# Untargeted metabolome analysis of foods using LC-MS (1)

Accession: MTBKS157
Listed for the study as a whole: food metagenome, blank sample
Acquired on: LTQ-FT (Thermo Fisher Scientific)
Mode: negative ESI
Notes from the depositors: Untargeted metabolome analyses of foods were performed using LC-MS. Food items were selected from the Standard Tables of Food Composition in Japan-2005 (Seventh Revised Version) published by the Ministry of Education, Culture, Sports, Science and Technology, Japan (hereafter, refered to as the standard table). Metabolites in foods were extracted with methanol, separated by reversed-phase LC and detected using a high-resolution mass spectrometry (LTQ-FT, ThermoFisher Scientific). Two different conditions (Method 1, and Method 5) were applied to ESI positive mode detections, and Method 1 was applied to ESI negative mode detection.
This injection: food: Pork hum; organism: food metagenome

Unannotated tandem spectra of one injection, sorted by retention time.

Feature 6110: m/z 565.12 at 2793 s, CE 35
172.90 <73>, 196.99 <68>, 265.13 <44>, 327.12 <154>, 367.10 <497>, 371.04 <1000>, 389.08 <95>, 547.11 <59>

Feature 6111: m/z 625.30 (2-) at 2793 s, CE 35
544.51 <900>, 957.54 <167>, 1071.38 <62>, 1089.56 <1000>, 1090.55 <295>

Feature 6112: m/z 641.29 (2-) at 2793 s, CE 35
618.40 <1000>

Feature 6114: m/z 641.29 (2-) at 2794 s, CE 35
618.37 <1000>, 1075.62 <41>

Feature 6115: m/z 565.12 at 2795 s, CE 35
172.99 <71>, 197.02 <65>, 265.10 <56>, 327.14 <112>, 367.19 <460>, 371.04 <1000>, 389.14 <98>, 546.89 <62>

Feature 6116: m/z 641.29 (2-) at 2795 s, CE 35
618.37 <1000>

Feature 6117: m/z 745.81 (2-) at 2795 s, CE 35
620.58 <176>, 679.49 <220>, 688.55 <64>, 722.04 <126>, 727.86 <224>, 728.49 <157>, 731.06 <82>, 736.97 <1000>

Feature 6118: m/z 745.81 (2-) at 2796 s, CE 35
620.37 <46>, 621.06 <60>, 679.56 <121>, 722.09 <97>, 728.10 <219>, 731.15 <74>, 737.13 <1000>

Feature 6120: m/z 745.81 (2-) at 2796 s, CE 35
616.90 <44>, 620.58 <163>, 679.36 <146>, 679.96 <55>, 722.10 <143>, 728.07 <376>, 731.03 <130>, 737.00 <1000>

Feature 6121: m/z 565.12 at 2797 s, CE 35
172.99 <67>, 197.03 <57>, 327.21 <149>, 367.17 <475>, 371.04 <1000>, 389.17 <84>, 547.22 <41>

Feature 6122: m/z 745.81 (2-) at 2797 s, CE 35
620.63 <98>, 679.54 <109>, 722.10 <86>, 728.18 <233>, 731.11 <74>, 737.08 <1000>, 737.89 <70>

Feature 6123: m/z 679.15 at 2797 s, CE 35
269.10 <1000>, 343.29 <41>, 353.33 <71>, 431.33 <55>, 437.23 <45>, 473.19 <40>, 485.22 <45>, 490.16 <59>, 493.42 <42>, 509.50 <90>, 511.27 <51>, 537.39 <101>, 544.64 <43>, 550.55 <144>, 590.66 <43>, 598.56 <75>, 606.88 <43>, 613.45 <83>, 619.02 <205>, 619.87 <55>, 633.44 <159>, 634.32 <300>, 635.06 <954>, 636.12 <132>, 642.26 <104>, 643.21 <76>, 648.54 <126>, 650.68 <109>, 655.68 <273>, 656.68 <159>, 657.47 <257>, 660.32 <473>, 661.36 <182>, 662.04 <47>, 669.75 <281>, 670.63 <84>

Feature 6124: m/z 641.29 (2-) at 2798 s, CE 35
618.38 <1000>

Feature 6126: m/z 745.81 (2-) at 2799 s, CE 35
617.14 <50>, 620.59 <160>, 679.32 <104>, 679.92 <89>, 688.54 <43>, 722.13 <127>, 728.08 <385>, 731.07 <100>, 737.00 <1000>

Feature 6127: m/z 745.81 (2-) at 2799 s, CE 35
620.61 <102>, 629.57 <40>, 679.51 <124>, 722.04 <103>, 727.92 <179>, 728.56 <173>, 731.08 <104>, 737.05 <1000>, 737.91 <97>

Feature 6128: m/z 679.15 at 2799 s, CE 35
241.17 <45>, 269.06 <1000>, 343.13 <55>, 395.21 <68>, 464.64 <59>, 470.65 <70>, 471.39 <69>, 472.33 <61>, 484.96 <50>, 550.60 <97>, 563.54 <108>, 597.32 <68>, 604.42 <165>, 606.30 <42>, 610.79 <184>, 616.62 <81>, 619.36 <191>, 634.14 <139>, 635.05 <712>, 642.27 <41>, 643.35 <46>, 647.36 <96>, 649.18 <136>, 655.24 <63>, 655.88 <65>, 657.39 <65>, 660.58 <205>, 661.38 <240>, 664.45 <52>, 669.51 <69>, 670.30 <260>

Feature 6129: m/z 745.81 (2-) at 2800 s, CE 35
620.78 <71>, 679.66 <88>, 722.21 <57>, 728.22 <154>, 729.02 <71>, 731.15 <83>, 737.16 <1000>, 737.94 <208>

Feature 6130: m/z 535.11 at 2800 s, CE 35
173.05 <92>, 193.13 <61>, 297.16 <131>, 341.06 <1000>, 358.97 <73>, 367.13 <492>, 517.03 <53>

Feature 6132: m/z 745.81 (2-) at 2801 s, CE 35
620.54 <59>, 679.57 <73>, 688.54 <49>, 722.15 <74>, 728.16 <169>, 729.03 <64>, 731.11 <71>, 737.10 <1000>, 738.01 <116>

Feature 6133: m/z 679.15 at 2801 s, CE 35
269.07 <1000>, 497.84 <59>, 512.43 <57>, 518.32 <43>, 561.53 <58>, 596.77 <41>, 598.22 <54>, 604.51 <108>, 619.36 <179>, 633.64 <74>, 634.81 <623>, 643.68 <57>, 649.44 <91>, 655.48 <217>, 656.22 <137>, 657.47 <55>, 660.31 <225>, 661.42 <217>, 663.98 <43>, 669.49 <95>, 670.29 <55>

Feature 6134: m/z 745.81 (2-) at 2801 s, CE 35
621.26 <70>, 680.11 <88>, 722.73 <64>, 728.69 <189>, 729.49 <78>, 731.75 <93>, 737.72 <1000>, 738.52 <152>

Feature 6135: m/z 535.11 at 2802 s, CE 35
167.09 <46>, 173.04 <74>, 297.17 <93>, 323.04 <44>, 341.14 <1000>, 359.09 <74>, 367.06 <496>, 516.67 <41>

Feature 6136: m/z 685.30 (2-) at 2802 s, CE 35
213.18 <151>, 281.08 <75>, 351.47 <93>, 439.35 <152>, 454.22 <101>, 455.06 <140>, 469.28 <111>, 487.18 <94>, 505.17 <66>, 534.59 <63>, 548.96 <64>, 554.29 <145>, 557.29 <145>, 593.96 <82>, 595.63 <56>, 609.70 <98>, 622.64 <77>, 623.39 <58>, 624.06 <55>, 627.18 <71>, 640.93 <392>, 641.60 <157>, 652.00 <154>, 652.72 <172>, 653.42 <129>, 654.53 <382>, 662.44 <1000>, 663.08 <163>, 665.23 <74>, 666.60 <211>, 667.45 <464>, 670.34 <224>, 675.72 <383>, 676.42 <127>, 723.66 <116>, 1324.51 <62>

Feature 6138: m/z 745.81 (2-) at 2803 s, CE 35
620.60 <64>, 679.61 <79>, 722.13 <71>, 728.20 <196>, 729.10 <42>, 731.10 <81>, 737.10 <1000>, 738.03 <105>

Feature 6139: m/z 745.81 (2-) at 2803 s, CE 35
621.32 <97>, 680.55 <65>, 689.16 <55>, 722.94 <46>, 728.71 <181>, 729.63 <56>, 731.66 <91>, 737.69 <1000>, 738.56 <147>

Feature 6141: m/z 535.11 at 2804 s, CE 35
173.02 <80>, 193.07 <42>, 297.09 <82>, 323.15 <46>, 341.05 <1000>, 359.14 <100>, 367.10 <476>, 517.02 <88>

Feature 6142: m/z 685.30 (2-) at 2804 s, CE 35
275.27 <172>, 287.14 <73>, 384.97 <54>, 390.21 <52>, 478.16 <62>, 486.36 <51>, 491.21 <91>, 504.29 <67>, 535.47 <202>, 541.78 <133>, 554.63 <70>, 556.47 <91>, 559.86 <348>, 584.54 <91>, 593.48 <86>, 597.39 <73>, 598.51 <96>, 601.41 <86>, 603.47 <190>, 623.59 <88>, 632.05 <113>, 640.57 <184>, 641.51 <97>, 642.30 <89>, 644.48 <61>, 649.50 <279>, 654.45 <73>, 659.24 <76>, 662.13 <1000>, 663.06 <602>, 663.89 <408>, 666.59 <200>, 667.53 <385>, 675.55 <96>, 677.00 <75>, 1272.62 <99>

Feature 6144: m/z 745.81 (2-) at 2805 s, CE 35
621.10 <72>, 680.53 <73>, 722.80 <70>, 728.75 <161>, 729.53 <46>, 731.66 <67>, 737.68 <1000>, 738.51 <121>

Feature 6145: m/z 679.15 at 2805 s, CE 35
269.19 <144>, 270.08 <495>, 343.15 <82>, 373.08 <82>, 381.56 <68>, 393.84 <51>, 409.49 <165>, 415.42 <115>, 466.41 <79>, 468.28 <73>, 496.24 <89>, 507.38 <68>, 509.14 <109>, 517.37 <152>, 540.52 <61>, 576.97 <90>, 600.37 <58>, 611.27 <186>, 619.38 <476>, 620.24 <348>, 630.30 <116>, 632.43 <82>, 634.18 <249>, 635.68 <559>, 636.40 <125>, 638.69 <167>, 649.64 <285>, 653.07 <291>, 657.61 <1000>, 658.39 <237>, 661.35 <535>, 662.44 <946>, 663.21 <59>, 664.13 <144>, 670.36 <656>, 670.98 <62>

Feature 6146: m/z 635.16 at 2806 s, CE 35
269.08 <1000>, 616.64 <85>, 617.46 <57>

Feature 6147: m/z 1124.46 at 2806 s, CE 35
873.47 <75>, 1076.50 <44>, 1088.40 <65>, 1106.37 <1000>

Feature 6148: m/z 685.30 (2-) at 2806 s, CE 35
360.15 <128>, 398.36 <274>, 399.34 <334>, 408.26 <109>, 454.15 <183>, 461.38 <280>, 507.45 <98>, 536.42 <140>, 567.45 <124>, 569.61 <188>, 586.49 <88>, 587.41 <97>, 595.28 <135>, 603.24 <141>, 605.14 <229>, 612.57 <285>, 624.49 <88>, 638.84 <159>, 640.64 <387>, 641.41 <475>, 652.43 <121>, 653.39 <201>, 655.54 <130>, 662.42 <961>, 666.13 <457>, 667.08 <1000>, 668.07 <216>, 675.43 <162>, 676.16 <111>, 676.86 <114>, 804.34 <118>, 1035.73 <282>, 1065.49 <199>, 1096.63 <107>, 1100.46 <122>, 1281.34 <214>

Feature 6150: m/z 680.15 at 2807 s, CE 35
269.08 <212>, 270.16 <95>, 392.53 <42>, 396.41 <48>, 456.05 <62>, 468.54 <80>, 486.06 <81>, 544.44 <44>, 548.07 <75>, 585.45 <122>, 609.07 <43>, 616.91 <104>, 618.43 <151>, 619.40 <126>, 620.34 <46>, 621.63 <120>, 623.68 <110>, 635.39 <398>, 636.65 <41>, 648.53 <162>, 657.49 <313>, 660.04 <63>, 662.02 <1000>, 670.82 <301>, 671.76 <49>

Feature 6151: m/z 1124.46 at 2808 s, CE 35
873.43 <85>, 1076.44 <44>, 1088.41 <71>, 1106.42 <1000>

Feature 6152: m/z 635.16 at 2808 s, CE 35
269.15 <1000>, 575.24 <68>, 611.72 <75>, 617.14 <52>

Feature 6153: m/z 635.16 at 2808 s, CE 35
197.05 <170>, 207.88 <51>, 223.12 <402>, 247.15 <54>, 263.29 <72>, 265.12 <164>, 269.15 <145>, 270.21 <156>, 271.10 <54>, 291.11 <119>, 309.18 <60>, 353.14 <79>, 371.04 <68>, 374.32 <1000>, 375.27 <154>, 392.26 <702>, 393.33 <59>, 413.13 <336>, 438.92 <683>, 532.91 <117>, 557.40 <42>, 577.08 <743>, 592.61 <50>, 618.24 <118>, 619.06 <88>

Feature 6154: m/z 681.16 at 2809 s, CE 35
206.23 <53>, 269.06 <591>, 297.18 <145>, 399.34 <82>, 423.30 <53>, 465.35 <52>, 468.21 <54>, 472.29 <60>, 518.47 <273>, 537.47 <179>, 539.59 <51>, 541.72 <202>, 564.29 <134>, 566.48 <89>, 579.58 <339>, 589.47 <111>, 594.36 <138>, 598.42 <64>, 601.34 <96>, 608.28 <60>, 620.31 <137>, 621.31 <110>, 633.79 <100>, 634.70 <680>, 635.39 <130>, 636.47 <199>, 637.39 <105>, 645.10 <384>, 646.59 <73>, 649.27 <60>, 653.02 <124>, 658.86 <312>, 662.79 <1000>, 663.51 <526>, 671.52 <144>, 672.56 <54>

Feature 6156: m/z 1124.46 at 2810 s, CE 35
873.41 <96>, 1076.51 <46>, 1088.48 <74>, 1106.39 <1000>

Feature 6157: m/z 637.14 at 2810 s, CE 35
197.01 <146>, 223.05 <431>, 237.13 <93>, 247.03 <72>, 265.19 <169>, 269.16 <264>, 270.20 <142>, 271.11 <55>, 291.15 <136>, 309.02 <67>, 326.99 <41>, 353.12 <75>, 371.07 <82>, 373.72 <62>, 374.33 <555>, 375.37 <116>, 379.11 <51>, 392.34 <493>, 393.39 <64>, 394.95 <59>, 413.05 <407>, 431.15 <63>, 438.95 <634>, 532.93 <60>, 577.03 <1000>, 593.44 <43>, 618.49 <114>, 619.65 <58>, 628.16 <42>

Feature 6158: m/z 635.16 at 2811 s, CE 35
269.05 <1000>, 575.29 <72>, 617.35 <60>
